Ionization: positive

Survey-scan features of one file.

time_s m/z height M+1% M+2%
1073 110.519 7.7e1 - -
1073 271.874 7.3e1 - -
1073 163.991 5.6e1 - -
1073 126.963 5.0e1 - -
1073 112.958 4.7e1 - -
1073 512.812 4.5e1 - -
1073 262.856 4.3e1 - -
1073 410.766 4.1e1 - -
1073 338.871 4.1e1 - -
1074 275.881 1.1e2 - -
1074 305.871 8.3e1 - -
1074 309.872 4.2e1 - -
1074 125.957 9.4e1 - -
1074 156.969 9.2e1 - -
1074 152.953 7.2e1 - -
1074 296.861 7.1e1 - -
1074 398.750 3.8e1 - -
1074 170.971 3.7e1 - -
1075 304.881 1.2e2 - -
1075 171.989 1.1e2 - -
1075 420.780 4.3e1 - -
1075 143.040 3.9e1 - -
1075 266.875 3.4e1 - -
1075 412.779 3.3e1 - -
1075 102.013 5.7e1 - -
1075 262.862 5.7e1 - -
1075 404.778 4.8e1 - -
1075 416.775 4.5e1 - -
1075 375.783 3.6e1 - -
1075 109.020 3.6e1 - -
1076 299.885 1.6e2 - -
1076 147.967 1.1e2 19 -
1076 152.997 4.5e1 - -
1076 138.996 4.4e1 - -
1076 291.853 4.2e1 - -
1076 284.887 3.4e1 - -
1076 159.966 1.6e2 - -
1076 297.875 1.5e2 - -
1076 169.977 1.1e2 - -
1076 107.962 5.1e1 - -
1076 124.956 3.9e1 - -
1077 408.779 1.2e2 - -
1077 494.795 5.2e1 - -
1077 129.951 3.8e1 - -
1077 126.961 5.1e1 - -
1077 223.985 4.9e1 - -
1077 200.993 4.2e1 - -
1078 155.984 5.7e1 - -
1078 199.982 4.6e1 - -
1078 254.851 9.2e1 - -
1078 263.862 5.1e1 - -
1079 139.963 1.4e2 - -
1079 480.708 5.6e1 45 -
1079 142.961 1.3e2 - -
1079 371.784 5.0e1 - -
1079 288.882 4.9e1 - -
1079 131.971 3.3e1 - -
1080 114.966 1.2e2 - -
1080 112.957 4.9e1 - -
1080 363.782 1.2e2 - -
1081 146.979 3.8e1 - -
1081 318.790 5.6e1 - -
1082 275.886 7.7e1 - -
1082 155.987 4.8e1 - -
1082 114.965 1.2e2 - -
1083 480.711 6.9e1 - -
1083 285.888 4.6e1 - -
1083 260.869 4.4e1 - -
1083 143.960 7.6e1 - -
1083 509.711 3.8e1 - -
1084 125.961 5.4e1 - -
1084 140.953 4.6e1 - -
1084 453.764 4.1e1 - -
1084 172.959 3.8e1 - -
1085 276.891 6.3e1 - -
1085 156.967 5.9e1 - -
1085 145.929 3.8e1 - -
1085 129.958 3.5e1 - -
1086 140.957 4.7e1 - -
1086 361.783 3.5e1 - -
1087 256.864 6.1e1 - -
1087 263.863 5.1e1 - -
1087 275.883 4.7e1 - -
1088 145.934 5.3e1 - -
1089 304.889 3.7e1 - -
1093 139.963 7.3e1 - -
1094 143.959 5.2e1 - -
1095 263.858 3.8e1 - -
1096 111.966 7.0e1 - -
1096 102.011 3.3e1 - -
1097 154.990 5.4e1 - -
1098 151.949 3.6e1 - -
1099 263.861 5.3e1 - -
1099 145.929 4.9e1 - -
1103 154.987 3.4e1 - -
1104 143.958 5.6e1 - -
1105 142.963 5.6e1 - -
1106 263.863 3.5e1 - -
1108 139.962 5.2e1 - -
1110 159.966 4.3e1 - -
1113 135.941 3.8e1 - -
1115 186.958 3.8e1 - -
1116 186.954 3.7e1 - -
1118 128.949 5.9e1 - -
1120 100.931 3.3e1 - -
1121 186.956 3.2e1 - -
1125 246.862 3.4e1 - -
1125 186.954 3.3e1 - -
1125 142.963 3.8e1 - -
1126 146.935 4.7e1 - -
1127 145.929 4.5e1 - -
1131 128.948 4.7e1 - -
1138 143.957 5.0e1 - -
1144 130.963 3.5e1 - -
1146 106.990 3.4e1 - -
1154 130.965 4.0e1 - -
1155 128.949 4.7e1 - -
1161 143.956 5.3e1 - -
1161 107.950 4.3e1 - -
1162 117.932 6.5e1 - -
